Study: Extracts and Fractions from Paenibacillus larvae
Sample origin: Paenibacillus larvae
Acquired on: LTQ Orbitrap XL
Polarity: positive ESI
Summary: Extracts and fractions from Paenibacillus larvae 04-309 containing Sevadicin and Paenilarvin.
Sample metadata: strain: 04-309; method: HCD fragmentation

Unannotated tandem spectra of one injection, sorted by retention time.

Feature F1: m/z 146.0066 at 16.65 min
(101.037 m/z, 0.059), (105.953 m/z, 0.212), (119.001 m/z, 0.343), (123.102 m/z, 0.059), (123.964 m/z, 0.166), (125.961 m/z, 0.065), (130.060 m/z, 0.052), (137.011 m/z, 1.000), (142.864 m/z, 0.047)

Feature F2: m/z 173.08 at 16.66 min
(102.009 m/z, 0.064), (110.012 m/z, 0.056), (113.894 m/z, 0.067), (122.154 m/z, 0.057), (124.132 m/z, 0.058), (141.828 m/z, 0.048), (165.909 m/z, 0.409), (170.079 m/z, 0.064), (173.078 m/z, 1.000)

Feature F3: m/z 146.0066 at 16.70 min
(105.953 m/z, 0.104), (107.138 m/z, 0.060), (116.886 m/z, 0.073), (119.001 m/z, 0.344), (123.964 m/z, 0.305), (127.057 m/z, 0.049), (131.125 m/z, 0.047), (137.011 m/z, 1.000)

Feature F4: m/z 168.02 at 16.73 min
(100.013 m/z, 0.070), (100.084 m/z, 0.059), (108.016 m/z, 0.066), (133.053 m/z, 0.059), (134.048 m/z, 0.059), (138.018 m/z, 1.000), (142.012 m/z, 0.056), (144.106 m/z, 0.054), (144.822 m/z, 0.055), (155.006 m/z, 0.054), (157.033 m/z, 0.061), (158.064 m/z, 0.055), (165.909 m/z, 0.339)

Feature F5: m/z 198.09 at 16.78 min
(102.133 m/z, 0.042), (108.932 m/z, 0.048), (109.858 m/z, 0.052), (118.846 m/z, 0.041), (135.856 m/z, 0.051), (136.173 m/z, 0.043), (138.056 m/z, 0.046), (141.065 m/z, 0.068), (152.101 m/z, 0.048), (160.155 m/z, 0.066), (165.902 m/z, 0.329), (171.850 m/z, 0.043), (192.794 m/z, 0.047), (198.087 m/z, 1.000)

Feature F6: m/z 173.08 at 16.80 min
(119.845 m/z, 0.052), (120.972 m/z, 0.049), (121.888 m/z, 0.062), (134.075 m/z, 0.049), (140.167 m/z, 0.057), (141.182 m/z, 0.056), (165.900 m/z, 0.356), (171.144 m/z, 0.056), (171.160 m/z, 0.054), (173.078 m/z, 1.000)

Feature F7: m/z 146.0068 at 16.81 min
(101.020 m/z, 0.049), (103.007 m/z, 0.051), (103.117 m/z, 0.047), (104.045 m/z, 0.048), (105.953 m/z, 0.109), (110.949 m/z, 0.049), (119.001 m/z, 0.305), (120.850 m/z, 0.049), (120.955 m/z, 0.054), (123.964 m/z, 0.223), (137.011 m/z, 1.000), (137.103 m/z, 0.053), (137.988 m/z, 0.062), (138.905 m/z, 0.048)

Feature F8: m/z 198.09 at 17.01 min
(107.997 m/z, 0.047), (112.134 m/z, 0.051), (118.906 m/z, 0.046), (119.839 m/z, 0.040), (148.005 m/z, 0.047), (163.064 m/z, 0.042), (164.051 m/z, 0.044), (165.911 m/z, 0.313), (167.856 m/z, 0.044), (191.063 m/z, 0.045), (192.027 m/z, 0.055), (198.087 m/z, 1.000)

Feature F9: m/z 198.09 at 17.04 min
(106.999 m/z, 0.060), (125.915 m/z, 0.043), (137.001 m/z, 0.059), (157.032 m/z, 0.046), (159.205 m/z, 0.045), (165.910 m/z, 0.290), (173.958 m/z, 0.039), (190.201 m/z, 0.038), (198.087 m/z, 1.000)

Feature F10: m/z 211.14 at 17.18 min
(112.153 m/z, 0.054), (119.076 m/z, 0.072), (123.137 m/z, 0.068), (125.982 m/z, 0.063), (142.913 m/z, 0.056), (145.093 m/z, 0.061), (161.154 m/z, 0.071), (165.905 m/z, 0.411), (196.944 m/z, 0.119), (201.926 m/z, 0.070), (211.144 m/z, 1.000)

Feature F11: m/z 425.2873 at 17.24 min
(106.882 m/z, 0.033), (165.904 m/z, 0.156), (228.860 m/z, 0.026), (308.970 m/z, 0.027), (326.794 m/z, 0.034), (326.809 m/z, 0.178), (326.818 m/z, 0.066), (328.328 m/z, 0.027), (339.975 m/z, 0.024), (361.809 m/z, 0.030), (362.057 m/z, 0.028), (384.421 m/z, 0.026), (386.800 m/z, 0.027), (425.287 m/z, 1.000)

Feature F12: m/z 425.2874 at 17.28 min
(137.001 m/z, 0.032), (165.900 m/z, 0.137), (165.906 m/z, 0.031), (173.009 m/z, 0.023), (196.945 m/z, 0.037), (232.139 m/z, 0.023), (249.255 m/z, 0.023), (311.993 m/z, 0.029), (326.801 m/z, 0.161), (358.913 m/z, 0.023), (386.765 m/z, 0.033), (401.686 m/z, 0.059), (406.498 m/z, 0.025), (425.287 m/z, 1.000)

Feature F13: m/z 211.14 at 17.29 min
(100.014 m/z, 0.065), (101.970 m/z, 0.059), (141.016 m/z, 0.057), (155.071 m/z, 0.060), (158.968 m/z, 0.068), (162.969 m/z, 0.070), (165.902 m/z, 0.365), (175.997 m/z, 0.071), (211.144 m/z, 1.000)

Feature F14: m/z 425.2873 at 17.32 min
(159.103 m/z, 0.021), (165.905 m/z, 0.128), (175.183 m/z, 0.021), (196.944 m/z, 0.034), (272.963 m/z, 0.021), (311.690 m/z, 0.024), (326.803 m/z, 0.165), (334.301 m/z, 0.021), (363.430 m/z, 0.021), (377.790 m/z, 0.021), (386.792 m/z, 0.021), (397.028 m/z, 0.022), (417.109 m/z, 0.020), (425.287 m/z, 1.000)

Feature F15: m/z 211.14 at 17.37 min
(101.969 m/z, 0.051), (107.861 m/z, 0.059), (107.924 m/z, 0.080), (122.059 m/z, 0.063), (122.973 m/z, 0.071), (126.097 m/z, 0.060), (165.907 m/z, 0.446), (171.016 m/z, 0.062), (172.969 m/z, 0.062), (174.066 m/z, 0.063), (186.971 m/z, 0.057), (191.000 m/z, 0.061), (196.944 m/z, 0.087), (211.144 m/z, 1.000)

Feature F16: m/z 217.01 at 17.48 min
(100.014 m/z, 0.011), (137.001 m/z, 0.012), (139.000 m/z, 0.296), (157.010 m/z, 1.000), (157.032 m/z, 0.015), (162.106 m/z, 0.010), (165.907 m/z, 0.071), (166.102 m/z, 0.012), (166.899 m/z, 0.011), (195.116 m/z, 0.011), (196.822 m/z, 0.013), (196.944 m/z, 0.013), (199.003 m/z, 0.050), (217.014 m/z, 0.574)

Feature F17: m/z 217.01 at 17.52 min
(105.910 m/z, 0.010), (106.043 m/z, 0.011), (133.042 m/z, 0.011), (139.000 m/z, 0.292), (148.871 m/z, 0.011), (150.079 m/z, 0.012), (157.011 m/z, 1.000), (157.031 m/z, 0.013), (157.033 m/z, 0.010), (165.906 m/z, 0.064), (194.198 m/z, 0.012), (199.003 m/z, 0.072), (200.848 m/z, 0.010), (217.014 m/z, 0.706)

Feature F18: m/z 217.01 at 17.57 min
(120.917 m/z, 0.011), (139.000 m/z, 0.344), (146.888 m/z, 0.011), (157.011 m/z, 1.000), (158.003 m/z, 0.011), (162.972 m/z, 0.012), (165.904 m/z, 0.014), (165.908 m/z, 0.063), (196.812 m/z, 0.011), (196.942 m/z, 0.014), (199.003 m/z, 0.064)
